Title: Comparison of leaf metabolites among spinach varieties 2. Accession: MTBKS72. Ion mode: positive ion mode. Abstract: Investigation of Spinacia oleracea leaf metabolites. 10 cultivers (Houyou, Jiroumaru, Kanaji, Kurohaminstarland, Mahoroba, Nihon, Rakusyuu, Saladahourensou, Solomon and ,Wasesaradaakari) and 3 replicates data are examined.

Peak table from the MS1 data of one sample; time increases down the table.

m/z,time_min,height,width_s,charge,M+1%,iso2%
269.799,23.65,1.6e4,39,-,-,-
394.888,23.69,3.5e4,15,-,-,-
425.267,23.69,2.9e4,22,-,-,-
502.581,23.69,2.8e4,41,-,-,-
368.564,23.69,2.1e4,18,-,-,-
345.530,23.69,1.2e4,20,-,-,-
818.913,23.69,1.1e4,9,-,-,-
552.856,23.72,2.0e4,18,-,-,-
691.015,23.75,3.4e4,9,-,-,-
539.593,23.75,1.8e4,37,-,-,-
376.034,23.75,1.1e4,9,-,-,-
378.030,23.75,1.1e4,11,-,-,-
789.773,23.78,3.3e4,19,-,-,-
921.396,23.78,2.5e4,19,-,-,-
394.896,23.78,2.4e4,26,-,-,-
269.806,23.78,1.5e4,27,-,-,-
325.207,23.78,1.1e4,17,-,-,-
1120.725,23.81,1.9e4,68,-,-,-
154.174,23.81,1.2e4,25,-,-,-
696.296,23.84,1.7e4,8,-,-,-
609.219,23.84,1.2e4,9,-,-,-
394.892,23.87,2.8e4,29,-,-,-
425.270,23.87,2.6e4,17,-,-,-
368.569,23.87,2.0e4,19,-,-,-
541.616,23.87,1.3e4,29,-,-,-
266.233,23.87,1.2e4,48,-,-,-
375.156,23.90,2.8e4,8,-,-,-
502.572,23.90,2.4e4,37,-,-,-
817.218,23.90,2.2e4,7,-,-,-
812.418,23.90,1.9e4,15,-,-,-
1124.678,23.90,1.8e4,58,-,-,-
345.519,23.90,1.3e4,41,-,-,-
614.240,23.93,3.5e4,24,-,-,-
789.729,23.93,2.6e4,6,-,-,-
394.871,23.93,2.2e4,24,-,-,-
614.228,23.93,1.7e4,15,-,-,-
539.582,23.93,1.5e4,27,-,-,-
691.000,23.93,1.4e4,15,-,-,-
789.708,23.93,1.4e4,9,-,-,-
425.240,23.93,1.4e4,15,-,-,-
179.870,23.93,1.2e4,40,-,-,-
378.030,23.93,1.1e4,15,-,-,-
541.282,23.97,3.7e4,8,-,-,-
460.687,23.97,2.2e4,15,-,-,-
215.845,24.00,1.3e4,49,-,-,-
614.263,24.06,3.4e4,14,-,-,-
394.889,24.06,2.7e4,8,-,-,-
425.263,24.06,2.3e4,10,-,-,-
359.739,24.06,1.6e4,16,-,-,-
368.562,24.06,1.5e4,16,-,-,-
327.678,24.06,1.0e4,32,-,-,-
980.949,24.10,2.3e4,24,-,-,-
394.880,24.13,2.6e4,26,-,-,-
921.365,24.13,2.5e4,36,-,-,-
653.300,24.13,1.7e4,34,3,148,-
339.071,24.13,1.2e4,11,-,-,-
345.520,24.13,1.0e4,16,-,-,-
1353.257,24.17,2.4e4,13,1,71,-
678.138,24.17,1.3e4,13,-,-,-
878.673,24.17,1.0e4,9,3,87,-
552.810,24.21,3.7e4,13,-,-,-
980.447,24.21,3.6e4,26,-,-,-
1148.477,24.21,2.9e4,20,2,98,-
425.241,24.21,2.6e4,9,-,-,-
765.987,24.21,2.0e4,11,3,81,-
1097.697,24.21,1.3e4,13,-,-,-
1069.112,24.21,1.1e4,9,-,-,-
789.722,24.24,3.3e4,13,-,-,-
1370.285,24.24,3.1e4,15,1,67,-
394.867,24.24,2.6e4,13,-,-,-
1105.584,24.24,2.3e4,13,-,-,-
368.545,24.24,1.7e4,17,-,-,-
552.801,24.28,2.4e4,9,-,-,-
1285.401,24.28,1.0e4,15,-,-,-
614.237,24.31,2.6e4,17,-,-,-
789.709,24.31,2.3e4,13,-,-,-
1149.480,24.31,1.8e4,22,-,-,-
921.351,24.35,2.2e4,11,-,-,-
394.872,24.35,2.0e4,17,-,-,-
425.247,24.35,1.3e4,26,-,-,-
179.870,24.39,1.2e4,13,-,-,-
541.281,24.42,3.1e4,19,-,-,-
394.882,24.46,3.6e4,29,-,-,-
425.259,24.46,3.6e4,34,-,-,-
502.571,24.46,3.0e4,39,-,-,-
460.698,24.46,2.9e4,15,-,-,-
368.558,24.46,2.5e4,29,-,-,-
378.030,24.46,1.2e4,43,-,-,-
179.867,24.46,1.1e4,18,-,-,-
425.253,24.50,2.7e4,31,-,-,-
611.287,24.50,1.7e4,19,-,-,-
269.798,24.50,1.5e4,134,-,-,-
154.173,24.50,1.1e4,13,-,-,-
269.803,24.53,1.8e4,18,-,-,-
359.733,24.56,1.9e4,19,-,-,-
368.553,24.56,1.8e4,33,-,-,-
1139.648,24.56,1.6e4,14,-,-,-
215.842,24.56,1.5e4,66,-,-,-
405.207,24.56,1.4e4,23,-,-,-
179.869,24.56,1.4e4,18,-,-,-
541.614,24.56,1.3e4,11,-,-,-
811.388,24.56,1.0e4,16,-,-,-
789.759,24.59,3.2e4,17,-,-,-
552.834,24.59,3.2e4,29,-,-,-
425.263,24.59,1.7e4,15,-,-,-
551.352,24.62,1.4e4,7,2,71,-
261.554,24.65,3.1e4,5,2,38,-
502.577,24.65,2.8e4,15,-,-,-
236.185,24.65,2.7e4,39,-,-,-
394.892,24.65,2.2e4,26,-,-,-
359.727,24.65,1.3e4,19,-,-,-
1382.011,24.68,3.3e4,71,-,-,-
1071.463,24.68,2.6e4,10,2,109,-
223.531,24.68,1.1e4,29,-,-,-
174.373,24.70,3.8e4,7,-,-,-
1131.379,24.70,3.4e4,10,-,-,-
614.271,24.70,2.8e4,22,-,-,-
261.558,24.70,2.1e4,7,-,-,-
327.692,24.70,1.7e4,19,-,-,-
368.566,24.70,1.5e4,24,-,-,-
1079.377,24.73,3.4e4,7,-,-,-
921.350,24.73,3.1e4,18,-,-,-
368.550,24.73,2.3e4,26,-,-,-
266.233,24.73,1.3e4,15,-,-,-
394.872,24.76,3.0e4,13,-,-,-
425.238,24.76,1.6e4,12,-,-,-
1089.049,24.76,1.4e4,7,-,-,-
345.529,24.76,1.2e4,29,-,-,-
557.281,24.79,3.4e4,10,-,-,-
994.448,24.79,1.6e4,12,-,-,-
394.878,24.82,2.8e4,39,-,-,-
460.688,24.84,2.8e4,58,-,-,-
588.259,24.84,2.1e4,7,-,-,-
215.840,24.84,1.7e4,121,-,-,-
539.590,24.87,1.8e4,45,-,-,-
359.732,24.87,1.5e4,27,-,-,-
327.686,24.90,1.2e4,31,-,-,-
215.844,24.90,1.2e4,19,-,-,-
789.762,24.93,3.2e4,18,-,-,-
381.036,24.93,1.9e4,19,-,-,-
1097.711,24.93,1.4e4,11,-,-,-
614.276,24.96,3.5e4,11,-,-,-
552.850,24.96,3.1e4,11,-,-,-
1382.063,24.96,2.5e4,16,-,-,-
502.590,24.96,2.3e4,16,-,-,-
460.709,24.96,1.8e4,5,-,-,-
539.603,24.96,1.8e4,87,-,-,-
609.266,24.96,1.5e4,55,-,-,-
425.268,24.99,2.3e4,16,-,-,-
368.567,24.99,1.5e4,11,-,-,-
425.278,24.99,1.3e4,13,-,-,-
394.904,24.99,1.2e4,16,-,-,-
376.033,24.99,1.2e4,21,-,-,-
345.532,24.99,1.2e4,13,-,-,-
460.719,24.99,1.0e4,14,-,-,-
677.282,25.02,2.9e4,7,1,31,-
1105.645,25.02,2.5e4,14,-,-,-
394.889,25.02,2.5e4,14,-,-,-
154.173,25.02,1.2e4,16,-,-,-
249.206,25.02,1.1e4,77,-,-,-
1124.678,25.05,2.1e4,40,-,-,-
266.233,25.11,1.6e4,14,-,-,-
541.614,25.11,1.1e4,30,-,-,-
394.880,25.14,2.5e4,7,-,-,-
223.530,25.14,1.3e4,45,-,-,-
781.292,25.16,1.5e4,8,-,-,-
692.365,25.19,3.7e4,10,-,-,-
394.884,25.19,3.2e4,17,-,-,-
339.649,25.19,2.9e4,7,-,-,-
502.576,25.19,2.7e4,15,-,-,-
460.694,25.19,2.4e4,19,-,-,-
368.561,25.19,2.1e4,33,-,-,-
811.389,25.19,1.6e4,28,-,-,-
551.352,25.19,1.5e4,24,-,-,-
249.207,25.19,1.3e4,40,-,-,-
695.292,25.22,1.9e4,10,1,50,-
327.691,25.22,1.6e4,33,-,-,-
552.814,25.25,2.8e4,12,-,-,-
789.723,25.25,2.5e4,10,-,-,-
425.245,25.25,2.1e4,8,-,-,-
502.560,25.25,2.1e4,8,-,-,-
425.250,25.25,1.8e4,15,-,-,-
381.036,25.25,1.2e4,14,-,-,-
236.184,25.30,1.9e4,16,-,-,-
269.802,25.30,1.8e4,17,-,-,-
215.844,25.30,1.5e4,32,-,-,-
539.595,25.33,2.0e4,28,-,-,-
179.869,25.33,1.3e4,37,-,-,-
551.854,25.37,1.2e4,19,-,-,-
179.869,25.37,1.0e4,11,-,-,-
1123.675,25.40,2.8e4,45,-,-,-
555.228,25.40,1.8e4,7,-,-,-
359.727,25.40,1.4e4,38,-,-,-
378.030,25.42,1.2e4,16,-,-,-
154.173,25.45,1.1e4,16,-,-,-
266.233,25.48,1.4e4,21,-,-,-
327.692,25.51,1.1e4,46,-,-,-
1382.011,25.54,3.5e4,23,-,-,-
425.255,25.54,3.0e4,41,-,-,-
368.557,25.54,2.4e4,15,-,-,-
921.360,25.57,3.4e4,30,-,-,-
460.690,25.57,3.1e4,23,-,-,-
268.566,25.57,2.9e4,7,-,-,-
368.555,25.57,2.2e4,28,-,-,-
359.749,25.57,1.6e4,10,-,-,-
223.530,25.57,1.1e4,37,-,-,-
1105.626,25.59,3.8e4,38,-,-,-
502.568,25.59,3.7e4,10,-,-,-
1078.470,25.59,3.3e4,10,2,90,-
368.551,25.59,2.7e4,8,-,-,-
345.520,25.59,1.8e4,25,-,-,-
325.195,25.59,1.6e4,8,-,-,-
307.129,25.59,1.2e4,28,-,-,-
614.257,25.65,3.1e4,20,-,-,-
460.696,25.65,1.6e4,23,-,-,-
552.840,25.68,3.3e4,23,-,-,-
789.759,25.68,3.0e4,22,-,-,-
921.379,25.68,2.6e4,9,-,-,-
502.583,25.68,2.6e4,18,-,-,-
425.263,25.68,2.3e4,21,-,-,-
368.565,25.68,1.7e4,22,-,-,-
588.259,25.68,1.1e4,13,-,-,-
1105.641,25.71,2.8e4,16,-,-,-
1382.031,25.71,2.7e4,16,-,-,-
763.282,25.71,2.7e4,7,-,-,-
460.703,25.71,2.2e4,12,-,-,-
394.896,25.71,1.3e4,11,-,-,-
223.532,25.71,1.2e4,28,-,-,-
552.853,25.71,1.1e4,17,-,-,-
693.276,25.74,2.3e4,14,-,-,-
378.031,25.74,1.1e4,25,-,-,-
612.208,25.74,1.0e4,37,-,-,-
236.185,25.77,2.7e4,28,-,-,-
215.841,25.77,1.8e4,99,-,-,-
1097.708,25.77,1.5e4,13,-,-,-
539.613,25.77,1.5e4,55,-,-,-
460.676,25.80,1.2e4,11,-,-,-
179.870,25.80,1.2e4,22,-,-,-
198.186,25.83,1.3e4,67,-,-,-
345.525,25.83,1.0e4,14,-,-,-
552.816,25.86,3.2e4,20,-,-,-
269.801,25.89,1.6e4,25,-,-,-
377.217,25.89,1.4e4,9,-,-,-
1123.674,25.92,3.2e4,27,1,63,-
394.892,25.92,2.0e4,11,-,-,-
611.288,25.92,1.7e4,97,-,-,-
609.266,25.92,1.5e4,19,-,-,-
407.721,25.98,3.5e4,7,-,-,-
921.360,25.98,2.5e4,17,-,-,-
692.365,26.01,2.4e4,9,-,-,-
381.036,26.01,1.7e4,48,-,-,-
552.800,26.01,1.5e4,7,-,-,-
394.868,26.04,2.2e4,9,-,-,-
179.868,26.04,1.4e4,51,-,-,-
541.612,26.07,1.9e4,11,-,-,-
359.739,26.07,1.6e4,22,-,-,-
1139.650,26.07,1.6e4,61,-,-,-
359.735,26.11,2.0e4,146,-,-,-
269.802,26.11,1.8e4,67,-,-,-
179.868,26.11,1.4e4,102,-,-,-
327.672,26.11,1.2e4,21,-,-,-
266.233,26.11,1.0e4,20,-,-,-
1382.039,26.14,3.0e4,23,-,-,-
1105.643,26.14,2.6e4,21,-,-,-
921.376,26.14,2.6e4,13,-,-,-
812.417,26.14,2.5e4,41,-,-,-
460.700,26.14,2.5e4,7,-,-,-
539.603,26.14,1.9e4,79,-,-,-
503.338,26.14,1.7e4,11,-,-,-
1119.519,26.17,3.5e4,7,1,58,-
789.757,26.17,3.2e4,9,-,-,-
460.694,26.17,2.1e4,19,-,-,-
679.369,26.17,2.0e4,13,-,-,-
368.557,26.17,1.9e4,18,-,-,-
223.533,26.17,1.0e4,19,-,-,-
394.884,26.20,3.2e4,15,-,-,-
368.562,26.20,2.3e4,9,-,-,-
765.273,26.20,1.7e4,7,-,-,-
345.524,26.20,1.7e4,13,-,-,-
691.069,26.23,2.9e4,21,-,-,-
359.742,26.23,1.6e4,54,-,-,-
502.601,26.23,1.3e4,35,-,-,-
1282.601,26.26,3.4e4,10,-,-,-
825.426,26.26,1.7e4,12,-,-,-
179.871,26.26,1.0e4,8,-,-,-
502.586,26.29,2.5e4,21,-,-,-
552.843,26.33,3.3e4,25,-,-,-
425.272,26.33,1.9e4,14,-,-,-
789.769,26.36,3.4e4,34,-,-,-
394.893,26.36,2.9e4,19,-,-,-
368.568,26.36,1.9e4,12,-,-,-
609.146,26.36,1.6e4,8,-,-,-
541.280,26.39,3.1e4,42,-,-,-
921.390,26.39,2.5e4,30,-,-,-
460.705,26.39,2.2e4,25,-,-,-
779.276,26.39,1.6e4,10,-,-,-
541.617,26.43,1.5e4,18,-,-,-
378.030,26.46,1.1e4,34,-,-,-
614.243,26.49,3.1e4,8,-,-,-
691.024,26.49,3.0e4,6,-,-,-
551.352,26.49,2.0e4,24,-,-,-
394.872,26.49,1.8e4,8,-,-,-
1263.560,26.52,2.5e4,20,1,51,-
327.678,26.52,1.0e4,61,-,-,-
614.255,26.55,3.5e4,16,-,-,-
691.034,26.55,3.4e4,12,-,-,-
789.743,26.55,2.8e4,18,-,-,-
1105.620,26.55,2.5e4,14,-,-,-
215.844,26.55,1.4e4,31,-,-,-
812.919,26.55,1.2e4,44,-,-,-
269.803,26.59,1.7e4,132,-,-,-
327.676,26.59,1.1e4,112,-,-,-
1103.525,26.62,3.3e4,10,-,-,-
1119.518,26.62,3.1e4,8,1,74,-
812.414,26.62,3.1e4,17,-,-,-
1105.659,26.62,3.0e4,34,-,-,-
368.567,26.62,2.4e4,18,-,-,-
1097.698,26.62,1.6e4,13,-,-,-
345.532,26.62,1.6e4,36,-,-,-
826.427,26.62,1.4e4,15,-,-,-
325.207,26.62,1.0e4,16,-,-,-
503.337,26.66,3.3e4,14,-,-,-
502.591,26.66,2.7e4,14,-,-,-
381.036,26.66,2.0e4,10,-,-,-
1443.195,26.66,1.2e4,8,-,-,-
609.145,26.66,1.0e4,17,-,-,-
394.897,26.69,3.1e4,14,-,-,-
425.269,26.69,2.7e4,16,-,-,-
460.708,26.69,2.7e4,14,-,-,-
249.206,26.69,1.1e4,64,-,-,-
807.344,26.76,3.6e4,6,-,-,-
502.577,26.76,2.5e4,26,-,-,-
825.426,26.80,3.7e4,8,-,-,-
394.868,26.80,2.6e4,10,-,-,-
368.542,26.80,1.6e4,12,-,-,-
971.483,26.80,1.5e4,15,-,-,-
154.174,26.80,1.4e4,82,-,-,-
179.869,26.80,1.4e4,48,-,-,-
382.030,26.80,1.0e4,68,-,-,-
552.819,26.83,3.7e4,18,-,-,-
502.563,26.83,2.7e4,12,-,-,-
368.550,26.83,2.3e4,16,-,-,-
921.346,26.83,2.3e4,18,-,-,-
215.843,26.83,1.7e4,117,-,-,-
359.730,26.83,1.6e4,39,-,-,-
345.514,26.83,1.2e4,14,-,-,-
378.031,26.83,1.2e4,40,-,-,-
425.248,26.87,3.1e4,20,-,-,-
614.225,26.87,1.4e4,14,-,-,-
691.026,26.90,3.6e4,18,-,-,-
921.368,26.93,2.3e4,22,-,-,-
269.799,26.93,1.5e4,28,-,-,-
368.561,26.93,1.4e4,12,-,-,-
614.259,26.97,3.7e4,16,-,-,-
614.245,27.00,3.3e4,18,-,-,-
789.741,27.00,3.0e4,14,-,-,-
394.877,27.00,2.6e4,24,-,-,-
269.807,27.00,1.0e4,19,-,-,-
154.174,27.03,1.0e4,21,-,-,-
789.757,27.07,3.1e4,12,-,-,-
425.263,27.07,2.0e4,16,-,-,-
359.739,27.07,1.6e4,19,-,-,-
539.582,27.07,1.6e4,135,-,-,-
539.612,27.07,1.6e4,59,-,-,-
269.805,27.07,1.4e4,13,-,-,-
541.615,27.10,1.5e4,28,-,-,-
1139.653,27.10,1.1e4,11,-,-,-
249.207,27.10,1.0e4,27,-,-,-
552.853,27.13,3.4e4,16,-,-,-
789.770,27.13,3.2e4,21,-,-,-
394.894,27.13,2.9e4,25,-,-,-
425.272,27.13,2.6e4,23,-,-,-
368.570,27.13,1.8e4,18,-,-,-
345.536,27.13,1.3e4,12,-,-,-
614.267,27.16,3.5e4,23,-,-,-
425.266,27.16,1.8e4,23,-,-,-
368.565,27.16,1.4e4,23,-,-,-
215.844,27.16,1.4e4,23,-,-,-
223.535,27.16,1.1e4,35,-,-,-
552.842,27.19,3.0e4,23,-,-,-
381.036,27.19,1.6e4,56,-,-,-
502.592,27.22,2.5e4,14,-,-,-
921.391,27.22,2.3e4,14,-,-,-
460.710,27.22,2.2e4,30,-,-,-
173.700,27.22,1.9e4,8,-,-,-
539.632,27.22,1.5e4,10,-,-,-
223.529,27.22,1.1e4,37,-,-,-
1129.364,27.24,2.5e4,13,1,76,-
521.104,27.24,1.7e4,7,-,-,-
269.794,27.24,1.1e4,15,-,-,-
345.531,27.24,1.0e4,20,-,-,-
789.784,27.27,3.1e4,10,-,-,-
1070.455,27.27,2.4e4,15,2,74,-
260.550,27.27,2.3e4,10,-,-,-
1105.626,27.30,3.6e4,15,-,-,-
425.256,27.30,3.6e4,10,-,-,-
368.557,27.30,3.2e4,8,-,-,-
460.694,27.30,3.0e4,8,-,-,-
932.777,27.30,2.0e4,17,-,-,-
520.588,27.30,1.5e4,10,-,-,-
